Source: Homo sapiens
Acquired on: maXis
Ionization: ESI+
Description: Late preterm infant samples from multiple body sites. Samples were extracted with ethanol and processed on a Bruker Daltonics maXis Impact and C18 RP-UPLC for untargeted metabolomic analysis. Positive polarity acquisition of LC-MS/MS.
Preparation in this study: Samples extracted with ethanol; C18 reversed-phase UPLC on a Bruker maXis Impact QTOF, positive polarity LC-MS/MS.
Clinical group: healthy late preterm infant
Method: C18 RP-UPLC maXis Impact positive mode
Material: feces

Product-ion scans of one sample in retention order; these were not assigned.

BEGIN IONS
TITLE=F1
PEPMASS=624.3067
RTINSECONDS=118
622.038 100
263.142 17
235.148 16
378.209 14
540.015 11
265.159 7
293.155 6
408.220 5
558.024 4
477.996 4
116.072 4
379.211 4
283.170 3
301.179 3
END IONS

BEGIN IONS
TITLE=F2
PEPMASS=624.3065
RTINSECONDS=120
622.038 100
235.148 19
263.143 19
378.208 14
540.014 10
265.158 9
293.154 7
408.221 6
116.072 4
379.211 4
477.996 4
283.170 4
558.025 4
154.089 4
END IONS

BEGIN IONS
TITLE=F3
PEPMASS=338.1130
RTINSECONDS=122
338.114 100
105.036 77
137.063 46
215.026 45
197.010 35
END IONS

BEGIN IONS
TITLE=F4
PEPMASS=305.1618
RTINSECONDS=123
305.162 100
137.061 23
138.063 2
215.025 1
105.037 1
181.068 1
155.032 1
139.069 1
122.039 1
153.071 1
END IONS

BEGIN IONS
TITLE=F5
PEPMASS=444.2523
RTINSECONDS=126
199.111 100
171.116 52
114.093 34
143.121 23
233.082 17
133.063 13
181.102 13
86.099 12
200.113 9
153.105 9
185.132 6
125.107 6
284.203 6
172.120 4
END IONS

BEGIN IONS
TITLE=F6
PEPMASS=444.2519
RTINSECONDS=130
199.111 100
171.115 68
143.120 37
114.093 27
181.100 21
133.063 15
200.113 14
233.083 12
185.131 11
153.104 9
86.099 8
284.203 7
172.120 6
213.127 5
END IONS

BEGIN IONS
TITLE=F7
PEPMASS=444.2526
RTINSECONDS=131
199.111 100
171.116 62
143.121 42
114.093 34
133.064 18
86.099 17
181.101 13
233.082 10
200.113 9
185.131 9
153.105 9
172.118 8
125.110 6
246.149 6
END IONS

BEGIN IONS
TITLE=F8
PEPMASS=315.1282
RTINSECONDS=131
149.062 100
105.036 34
150.067 11
130.067 4
106.038 2
END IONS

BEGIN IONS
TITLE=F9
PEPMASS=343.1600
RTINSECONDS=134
163.078 100
105.035 96
185.083 52
153.058 44
154.063 21
125.062 10
164.082 9
106.040 7
139.039 4
181.054 4
221.073 3
170.059 3
END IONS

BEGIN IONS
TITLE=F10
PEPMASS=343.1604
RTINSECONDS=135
105.035 100
163.078 89
153.057 53
185.084 52
154.065 17
125.062 13
164.083 9
106.039 6
181.052 6
170.061 4
77.044 3
169.054 3
116.073 3
110.038 3
END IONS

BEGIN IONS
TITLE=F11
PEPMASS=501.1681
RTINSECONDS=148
501.168 100
185.085 10
153.059 3
317.087 3
268.078 2
199.148 2
186.089 2
261.113 2
259.076 2
403.096 2
137.072 1
154.059 1
471.135 1
155.074 1
END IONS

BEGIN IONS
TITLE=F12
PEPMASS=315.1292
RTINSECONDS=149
149.063 100
105.036 37
194.061 10
182.061 10
150.066 8
197.084 8
178.066 4
167.074 4
209.085 3
106.039 3
152.050 3
179.037 3
205.053 2
114.069 2
END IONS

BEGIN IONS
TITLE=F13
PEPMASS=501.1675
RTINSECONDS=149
501.168 100
185.086 11
317.089 3
403.105 3
186.088 3
153.057 2
268.078 2
199.148 2
301.064 2
369.132 1
159.000 1
206.058 1
207.066 1
170.065 1
END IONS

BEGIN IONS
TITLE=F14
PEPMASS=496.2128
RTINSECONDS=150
185.085 100
153.057 18
186.088 11
209.086 10
197.085 8
227.095 8
154.065 6
170.061 6
194.061 5
133.052 4
281.107 4
263.100 4
167.072 4
403.098 3
END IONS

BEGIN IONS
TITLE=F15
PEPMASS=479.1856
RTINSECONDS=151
185.085 100
209.085 86
197.084 81
194.061 77
227.095 62
167.073 51
251.132 48
263.096 46
251.098 32
178.065 31
195.067 31
281.107 27
297.151 24
170.060 22
END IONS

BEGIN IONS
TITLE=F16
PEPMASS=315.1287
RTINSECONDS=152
149.063 100
105.036 39
182.061 11
150.066 10
194.062 8
197.084 8
178.065 5
167.075 4
209.086 3
139.078 2
157.089 2
106.040 2
179.036 2
166.066 2
END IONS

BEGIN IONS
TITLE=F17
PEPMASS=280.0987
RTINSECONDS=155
124.090 100
204.048 62
108.047 56
156.015 49
92.052 33
213.118 18
186.037 13
125.093 9
122.074 8
205.050 5
110.062 5
93.057 4
109.050 4
95.063 4
END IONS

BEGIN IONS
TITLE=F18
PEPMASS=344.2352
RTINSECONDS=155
89.062 100
133.089 91
163.079 68
105.036 68
177.115 18
164.082 11
327.208 11
186.153 9
106.039 8
134.092 7
153.059 6
90.066 6
239.154 5
283.182 4
END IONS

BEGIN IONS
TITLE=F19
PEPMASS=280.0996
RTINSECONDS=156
124.090 100
204.048 63
108.047 59
156.015 51
92.052 35
213.118 19
186.037 14
125.093 8
122.074 8
205.050 6
110.063 5
95.063 5
125.075 4
109.050 4
END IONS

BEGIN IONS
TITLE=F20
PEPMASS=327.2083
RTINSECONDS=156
89.062 100
133.089 67
136.078 18
177.117 13
325.171 12
149.066 10
99.046 10
105.035 9
221.130 8
121.069 8
309.183 8
107.075 7
134.096 7
261.073 6
END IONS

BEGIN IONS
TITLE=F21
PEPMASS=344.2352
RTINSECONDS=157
89.062 100
133.089 72
105.036 43
163.079 32
177.116 17
327.208 9
186.153 9
239.155 5
134.094 5
107.072 5
87.046 4
164.081 3
283.182 3
106.038 3
END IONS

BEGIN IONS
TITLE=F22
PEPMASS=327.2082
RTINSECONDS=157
89.062 100
133.089 46
325.171 12
177.116 11
243.065 6
142.086 6
136.076 5
134.091 5
197.051 4
245.029 4
END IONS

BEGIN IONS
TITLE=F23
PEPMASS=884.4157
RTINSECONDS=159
217.123 100
452.212 48
668.328 28
422.202 26
339.126 25
866.403 23
330.209 17
638.315 17
650.294 13
669.330 13
453.215 13
218.126 12
375.147 12
867.409 10
END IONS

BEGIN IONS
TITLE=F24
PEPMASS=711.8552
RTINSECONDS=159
588.805 100
589.309 91
302.141 82
603.811 48
129.104 28
604.314 27
589.812 26
436.179 22
227.107 22
279.140 21
500.246 19
621.818 18
628.332 18
216.126 16
END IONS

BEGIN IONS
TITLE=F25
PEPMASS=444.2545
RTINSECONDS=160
199.112 100
171.117 66
143.121 44
114.094 43
86.098 19
133.064 17
181.102 16
185.132 12
200.115 11
153.105 11
125.110 10
172.119 7
233.083 6
144.125 4
END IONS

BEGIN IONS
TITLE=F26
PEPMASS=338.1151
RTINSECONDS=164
338.116 100
128.109 49
121.068 36
149.020 34
126.057 31
179.006 26
151.079 23
END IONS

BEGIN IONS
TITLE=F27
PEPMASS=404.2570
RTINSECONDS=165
323.203 100
230.142 86
164.111 56
371.225 35
212.133 33
353.214 22
196.139 18
194.122 15
86.099 13
210.116 11
87.047 11
258.137 10
277.195 10
231.147 9
END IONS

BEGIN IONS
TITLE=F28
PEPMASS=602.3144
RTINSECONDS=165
217.123 100
255.103 26
227.107 19
273.113 19
357.189 14
245.118 12
218.125 10
70.068 6
116.073 6
330.207 5
86.100 5
213.128 5
199.112 4
358.194 4
END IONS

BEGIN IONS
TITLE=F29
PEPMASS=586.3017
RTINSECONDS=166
213.128 100
243.085 33
346.186 27
261.098 20
151.090 14
374.181 13
233.101 12
214.131 11
197.096 8
215.089 7
283.152 6
347.189 6
337.115 5
403.214 5
END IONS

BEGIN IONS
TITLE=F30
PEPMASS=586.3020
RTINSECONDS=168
213.128 100
346.188 37
243.084 31
261.096 25
151.090 19
215.090 16
374.183 13
233.102 12
197.096 10
214.131 8
347.190 7
262.095 6
244.087 6
116.074 5
END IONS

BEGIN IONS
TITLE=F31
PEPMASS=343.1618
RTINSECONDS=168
105.036 100
163.079 94
164.083 11
106.038 9
128.112 7
181.053 5
165.090 4
341.200 4
116.073 4
341.152 4
91.056 4
299.124 3
180.106 3
86.099 3
END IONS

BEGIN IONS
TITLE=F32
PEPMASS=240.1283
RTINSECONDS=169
126.057 100
240.129 30
105.036 18
111.034 12
109.066 8
163.077 7
149.102 6
95.052 6
99.047 5
215.026 4
127.061 4
207.140 4
137.064 4
145.102 4
END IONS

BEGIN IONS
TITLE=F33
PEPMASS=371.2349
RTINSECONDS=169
89.062 100
133.089 72
177.115 15
90.064 6
369.202 6
327.213 4
187.031 4
86.101 3
107.071 3
87.045 3
121.066 3
156.107 3
137.060 3
89.036 3
END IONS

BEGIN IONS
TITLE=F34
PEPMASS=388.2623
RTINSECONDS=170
89.062 100
133.089 90
177.116 26
371.236 11
134.093 5
90.065 5
283.181 4
114.094 4
128.111 4
327.210 3
87.047 3
107.074 3
221.145 3
178.118 2
END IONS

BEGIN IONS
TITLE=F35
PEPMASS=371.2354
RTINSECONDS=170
89.062 100
133.088 72
177.115 11
87.048 6
369.193 6
134.092 6
149.066 6
99.045 5
95.055 4
116.073 4
107.073 3
86.097 3
90.064 3
227.062 3
END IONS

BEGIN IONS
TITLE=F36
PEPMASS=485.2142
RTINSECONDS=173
130.068 100
175.090 92
157.079 67
366.152 66
276.140 49
187.091 39
158.064 37
159.096 31
269.097 28
185.075 27
304.138 22
132.047 22
145.101 18
138.059 17
END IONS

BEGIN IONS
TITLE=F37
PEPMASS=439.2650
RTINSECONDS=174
152.074 100
265.161 41
237.165 38
439.263 25
266.165 8
154.089 7
153.078 6
368.228 4
255.141 4
293.156 4
267.173 3
194.122 3
197.097 3
84.083 3
END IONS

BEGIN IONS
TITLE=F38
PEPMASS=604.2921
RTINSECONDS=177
217.123 100
357.189 98
273.114 73
245.119 35
358.193 26
387.200 26
196.138 25
405.211 25
279.177 17
230.144 12
423.220 11
164.111 10
567.266 10
218.125 9
END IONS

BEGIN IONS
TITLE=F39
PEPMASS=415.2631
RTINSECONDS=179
89.062 100
133.088 81
202.112 76
216.128 38
177.116 25
145.053 20
123.120 19
203.115 11
159.067 10
115.043 8
102.094 6
90.066 6
134.092 5
87.044 5
END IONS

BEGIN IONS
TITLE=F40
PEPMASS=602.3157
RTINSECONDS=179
217.123 100
273.114 68
245.118 39
357.189 33
387.202 13
405.210 12
213.128 11
218.126 11
274.116 10
358.195 9
227.108 8
423.220 7
386.203 7
246.122 7
END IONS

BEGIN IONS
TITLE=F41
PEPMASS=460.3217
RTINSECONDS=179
305.097 100
133.089 74
249.070 60
89.063 51
231.059 44
287.086 42
247.089 42
415.264 32
177.116 31
213.048 20
229.083 18
460.326 16
221.146 10
283.161 9
END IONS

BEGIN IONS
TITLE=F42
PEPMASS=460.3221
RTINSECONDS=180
305.098 100
249.071 65
231.058 48
287.088 41
133.088 18
213.047 16
247.092 16
306.102 13
89.061 12
415.265 10
251.094 8
255.167 7
177.115 7
130.069 7
END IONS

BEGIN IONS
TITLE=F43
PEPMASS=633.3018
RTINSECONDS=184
387.200 100
388.204 22
210.117 17
435.225 15
213.129 15
417.210 14
182.121 13
453.232 12
150.096 12
309.188 10
216.128 10
597.281 10
313.159 7
615.290 7
END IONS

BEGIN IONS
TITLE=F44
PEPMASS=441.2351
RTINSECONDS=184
357.189 100
264.129 59
120.083 47
405.211 44
198.096 33
387.199 23
358.193 22
246.119 20
210.117 14
230.124 13
279.177 12
202.092 12
228.107 11
311.182 10
END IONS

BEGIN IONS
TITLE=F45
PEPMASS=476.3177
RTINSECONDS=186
133.089 100
89.062 77
177.116 39
459.291 16
134.092 7
221.144 5
87.047 5
178.120 5
216.127 5
120.083 5
131.074 4
391.177 4
90.065 4
264.130 3
END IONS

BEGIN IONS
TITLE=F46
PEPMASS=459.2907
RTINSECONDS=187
89.062 100
133.089 85
177.116 14
134.092 7
90.065 4
87.048 4
233.081 4
175.101 3
116.073 2
181.099 2
117.093 2
249.114 2
201.129 2
204.090 2
END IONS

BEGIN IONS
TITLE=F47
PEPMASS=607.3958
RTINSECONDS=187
213.129 100
296.204 87
197.133 72
395.275 32
169.138 29
605.234 17
297.207 15
214.132 13
367.279 12
198.136 9
396.278 7
607.396 6
312.199 5
116.073 4
END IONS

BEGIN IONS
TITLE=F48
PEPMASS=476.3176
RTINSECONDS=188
133.089 100
89.063 88
260.120 37
279.144 28
177.115 27
211.078 15
216.129 13
203.060 11
459.289 10
134.092 9
297.156 9
474.242 8
264.129 8
280.145 7
END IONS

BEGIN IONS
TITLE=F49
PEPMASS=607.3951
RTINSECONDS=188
213.128 100
296.204 82
197.133 65
395.275 30
169.138 26
605.235 19
297.207 14
214.132 12
367.279 12
396.279 9
198.136 8
607.395 6
70.068 5
365.145 4
END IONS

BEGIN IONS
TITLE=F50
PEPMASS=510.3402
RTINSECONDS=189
197.133 100
296.204 62
169.138 59
395.275 14
297.207 11
198.136 11
116.073 9
199.150 7
171.153 7
367.281 7
170.140 7
181.054 5
70.068 4
215.144 4
END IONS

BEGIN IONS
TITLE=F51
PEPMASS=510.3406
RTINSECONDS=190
197.133 100
169.138 65
296.204 57
181.055 20
198.136 12
297.206 11
395.275 9
116.073 9
171.153 8
170.141 8
199.149 7
70.068 7
367.279 5
267.163 5
END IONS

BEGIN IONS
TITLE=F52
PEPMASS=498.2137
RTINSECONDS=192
194.122 100
140.056 50
496.289 49
239.144 47
321.110 34
184.047 32
479.263 30
269.167 30
168.052 30
195.121 28
277.119 26
229.069 25
267.163 24
110.075 22
END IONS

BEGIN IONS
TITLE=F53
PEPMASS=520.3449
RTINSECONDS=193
133.089 100
89.062 76
177.117 34
503.317 17
134.093 9
87.047 6
221.144 6
131.073 4
504.325 4
90.066 3
175.101 3
178.118 3
265.170 3
337.113 2
END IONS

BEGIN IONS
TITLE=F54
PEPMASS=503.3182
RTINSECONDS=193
133.089 100
89.063 88
177.115 23
87.047 11
265.148 9
134.093 8
90.064 7
258.116 6
261.119 5
265.104 5
178.121 4
291.125 4
344.204 4
126.058 4
END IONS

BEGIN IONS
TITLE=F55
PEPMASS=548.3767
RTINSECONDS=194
337.113 100
133.090 26
338.117 18
548.377 12
233.085 12
177.115 12
268.086 12
124.041 10
286.103 10
89.061 10
323.154 9
265.151 9
307.158 9
339.123 8
END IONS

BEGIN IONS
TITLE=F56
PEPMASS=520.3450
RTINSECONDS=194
156.085 100
133.089 46
89.062 43
174.095 36
360.199 25
342.188 22
177.117 20
201.109 19
293.166 11
183.096 10
157.088 9
168.085 8
134.076 8
103.041 8
END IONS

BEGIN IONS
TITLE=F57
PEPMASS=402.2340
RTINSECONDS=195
128.110 100
144.105 61
86.099 14
241.197 12
129.113 9
249.120 6
98.098 5
213.198 5
234.132 4
247.090 4
289.140 4
257.192 4
145.107 4
100.112 4
END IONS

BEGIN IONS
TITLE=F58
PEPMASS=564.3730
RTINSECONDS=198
133.090 100
89.063 63
177.117 39
547.346 21
221.143 8
134.093 7
87.046 5
548.351 5
337.114 5
175.101 5
564.376 5
265.172 4
131.074 4
178.122 3
END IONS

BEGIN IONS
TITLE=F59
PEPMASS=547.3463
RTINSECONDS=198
133.090 100
89.062 69
337.113 33
177.118 27
134.093 8
338.116 8
87.048 7
545.286 6
233.085 5
90.066 5
131.073 4
307.160 4
221.143 4
249.120 4
END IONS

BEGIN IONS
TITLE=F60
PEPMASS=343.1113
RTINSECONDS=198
181.054 100
105.037 56
163.080 52
140.050 16
130.127 9
182.058 9
155.075 7
153.060 6
171.070 5
341.200 4
85.032 4
167.073 4
109.032 3
138.035 3
END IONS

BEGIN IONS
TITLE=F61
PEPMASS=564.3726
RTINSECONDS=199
133.090 100
89.062 66
177.117 38
319.116 18
249.117 18
547.346 12
337.113 10
301.102 9
323.204 8
221.145 8
134.094 7
338.178 7
307.161 6
267.165 6
END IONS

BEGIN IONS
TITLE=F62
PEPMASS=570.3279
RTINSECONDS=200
323.204 100
570.332 59
213.129 49
371.227 30
196.139 19
324.208 17
267.162 16
353.218 16
249.118 16
533.285 12
230.145 10
245.102 10
389.237 9
164.112 9
END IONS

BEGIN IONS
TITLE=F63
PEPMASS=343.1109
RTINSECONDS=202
181.054 100
105.036 89
163.080 76
128.110 12
153.058 10
140.051 10
341.201 10
155.074 8
106.040 7
164.083 6
123.049 6
132.105 6
177.096 5
182.061 5
END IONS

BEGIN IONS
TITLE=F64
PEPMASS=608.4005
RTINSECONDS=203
133.090 100
89.063 65
177.117 41
267.163 31
591.373 22
221.144 10
608.399 10
134.093 8
592.375 6
131.074 6
365.145 6
213.128 6
175.101 5
178.120 5
END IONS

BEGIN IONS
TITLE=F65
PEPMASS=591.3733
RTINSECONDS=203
133.090 100
89.063 79
177.117 31
134.094 9
87.046 7
267.166 7
90.067 6
131.075 6
337.113 5
279.130 4
221.142 3
175.101 3
351.181 3
178.120 3
END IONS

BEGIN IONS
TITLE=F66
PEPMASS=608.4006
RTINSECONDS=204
267.163 100
133.090 55
89.063 43
177.117 23
268.166 13
365.145 13
293.167 13
591.372 12
608.393 8
296.204 6
213.128 6
378.263 5
221.143 4
87.047 4
END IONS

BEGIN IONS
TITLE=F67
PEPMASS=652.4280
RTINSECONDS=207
133.089 100
337.113 59
89.063 57
177.117 46
635.401 22
338.118 13
652.427 12
134.093 9
221.144 8
636.405 7
131.074 6
87.047 6
175.101 5
265.172 5
END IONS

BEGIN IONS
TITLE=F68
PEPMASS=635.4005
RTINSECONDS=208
133.089 100
89.063 76
323.155 27
337.112 27
321.141 25
213.130 24
291.127 21
177.116 19
307.162 13
365.150 12
87.048 11
421.292 10
322.221 10
175.102 9
END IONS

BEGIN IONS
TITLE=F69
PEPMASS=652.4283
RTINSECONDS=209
337.114 100
133.090 29
338.116 19
89.063 14
177.116 12
307.160 6
213.128 4
635.396 4
339.119 3
652.428 3
221.144 3
387.215 3
519.238 3
103.042 3
END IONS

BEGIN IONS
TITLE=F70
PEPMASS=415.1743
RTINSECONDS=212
263.087 100
245.076 85
227.066 25
264.091 11
246.079 9
415.175 7
281.099 7
209.055 7
189.048 4
217.092 3
205.092 3
228.068 3
171.037 3
173.067 3
END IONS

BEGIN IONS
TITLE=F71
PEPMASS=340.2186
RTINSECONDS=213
105.036 100
163.079 99
110.074 82
144.084 73
229.159 42
156.085 38
183.096 30
181.054 27
130.069 25
162.070 22
296.183 21
84.084 20
338.116 14
89.064 14
END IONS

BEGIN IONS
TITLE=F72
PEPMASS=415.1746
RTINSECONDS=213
263.086 100
245.075 100
227.065 37
281.099 9
264.088 9
246.079 8
173.064 6
209.056 5
415.174 5
167.076 5
211.112 5
208.139 4
228.069 4
109.107 4
END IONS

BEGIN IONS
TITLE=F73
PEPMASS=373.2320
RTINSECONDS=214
135.121 100
193.164 79
109.104 77
211.175 64
175.153 47
151.153 33
137.100 32
133.105 20
151.116 16
123.084 15
119.089 14
95.088 14
149.136 11
165.168 10
END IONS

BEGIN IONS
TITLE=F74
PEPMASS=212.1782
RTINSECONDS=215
105.037 100
109.104 86
149.063 59
135.121 42
95.088 35
123.083 32
81.073 28
151.115 28
105.073 19
95.052 19
133.106 19
107.088 16
137.100 16
109.066 15
END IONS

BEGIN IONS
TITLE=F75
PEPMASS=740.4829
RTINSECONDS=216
133.090 100
89.062 56
177.117 44
740.485 24
723.458 19
221.145 10
87.047 8
134.093 8
724.458 8
265.170 7
131.073 6
175.102 5
178.122 4
309.199 4
END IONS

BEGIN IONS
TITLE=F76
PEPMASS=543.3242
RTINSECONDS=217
445.355 100
543.324 39
130.090 34
446.359 30
463.365 11
382.321 8
447.360 4
84.084 4
464.370 4
337.114 3
181.054 3
131.092 2
316.270 2
147.118 2
END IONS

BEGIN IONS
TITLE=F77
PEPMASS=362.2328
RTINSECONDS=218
163.080 100
105.037 75
273.132 17
106.039 10
255.123 9
164.086 9
167.074 8
86.101 8
301.123 7
133.089 7
274.132 6
139.081 6
95.052 6
135.087 6
END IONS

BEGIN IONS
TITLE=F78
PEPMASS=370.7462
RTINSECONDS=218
114.095 100
128.110 71
227.182 38
194.123 26
86.100 18
255.178 10
115.098 9
181.176 9
109.105 9
129.114 8
193.162 8
72.083 8
199.184 8
212.130 7
END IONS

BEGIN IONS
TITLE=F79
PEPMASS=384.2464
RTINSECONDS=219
89.063 100
133.090 47
73.030 34
80.056 20
177.115 19
102.071 14
183.155 14
124.084 11
153.098 9
382.235 8
111.073 8
205.136 8
123.087 6
99.048 6
END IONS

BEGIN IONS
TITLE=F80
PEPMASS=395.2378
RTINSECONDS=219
89.063 100
133.090 84
177.118 39
102.071 16
73.031 16
80.056 12
262.163 12
393.194 11
144.083 10
87.047 8
124.083 7
393.233 7
73.069 6
249.094 6
END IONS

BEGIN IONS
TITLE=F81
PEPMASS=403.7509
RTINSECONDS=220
133.090 100
89.063 92
381.208 47
251.086 43
277.106 37
177.117 35
218.106 33
233.075 29
207.059 24
161.069 23
196.090 20
381.710 20
240.118 19
163.034 18
END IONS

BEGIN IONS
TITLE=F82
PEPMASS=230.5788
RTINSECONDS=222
105.037 100
215.029 76
149.064 57
197.018 54
179.007 33
95.053 15
160.997 13
106.041 9
150.067 9
77.042 8
216.033 7
163.033 6
198.022 4
181.044 4
END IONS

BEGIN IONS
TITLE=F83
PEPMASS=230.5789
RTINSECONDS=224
105.037 100
215.029 72
149.064 52
197.018 42
179.007 25
95.052 10
160.996 9
106.041 9
77.042 8
216.032 8
150.067 6
163.032 5
198.022 5
119.006 3
END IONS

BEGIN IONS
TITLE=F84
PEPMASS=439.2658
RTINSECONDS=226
233.085 100
89.063 47
133.090 43
177.118 22
124.085 9
73.032 8
283.035 8
437.263 8
80.057 7
239.007 6
102.070 6
234.093 5
144.082 4
212.991 4
END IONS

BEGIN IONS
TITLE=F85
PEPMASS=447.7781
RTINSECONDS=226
133.090 100
89.063 95
177.117 53
233.085 34
425.236 22
277.103 20
144.082 19
234.087 18
251.087 17
221.143 17
218.106 17
175.095 14
102.070 13
262.133 12
END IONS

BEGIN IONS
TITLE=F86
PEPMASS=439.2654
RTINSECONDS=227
233.084 100
133.090 31
89.062 22
437.265 20
231.107 13
177.116 12
283.035 9
124.084 7
102.072 7
301.103 7
239.008 6
181.055 6
247.090 5
234.086 5
END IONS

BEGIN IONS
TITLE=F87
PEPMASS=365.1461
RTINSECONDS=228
365.146 100
251.130 52
349.203 32
363.189 22
145.105 19
123.085 18
105.037 17
247.091 14
363.158 10
127.115 10
105.073 10
149.062 10
125.064 10
135.084 10
END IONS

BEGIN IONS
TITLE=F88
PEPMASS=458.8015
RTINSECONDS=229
89.063 100
133.089 99
177.117 37
233.083 20
102.070 17
251.168 16
124.085 15
73.031 12
87.047 9
80.057 9
144.082 8
146.100 8
221.147 7
457.247 6
END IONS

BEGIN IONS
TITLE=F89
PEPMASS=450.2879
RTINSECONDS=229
89.063 100
133.090 97
102.070 28
73.032 23
124.085 21
177.119 20
87.047 20
233.085 16
447.749 14
448.225 13
80.058 12
169.139 11
448.326 11
447.251 9
END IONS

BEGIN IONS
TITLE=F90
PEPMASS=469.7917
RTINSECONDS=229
133.089 100
89.063 98
177.117 56
353.256 42
371.269 30
156.085 24
144.081 24
468.233 24
467.276 24
261.117 21
355.270 20
240.120 20
233.083 19
251.086 17
END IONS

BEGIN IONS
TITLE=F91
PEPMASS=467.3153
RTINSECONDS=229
133.089 100
89.062 92
177.116 45
353.257 35
371.268 32
344.184 29
144.082 26
277.104 20
335.246 18
233.078 17
355.270 17
221.144 16
309.097 16
145.106 15
END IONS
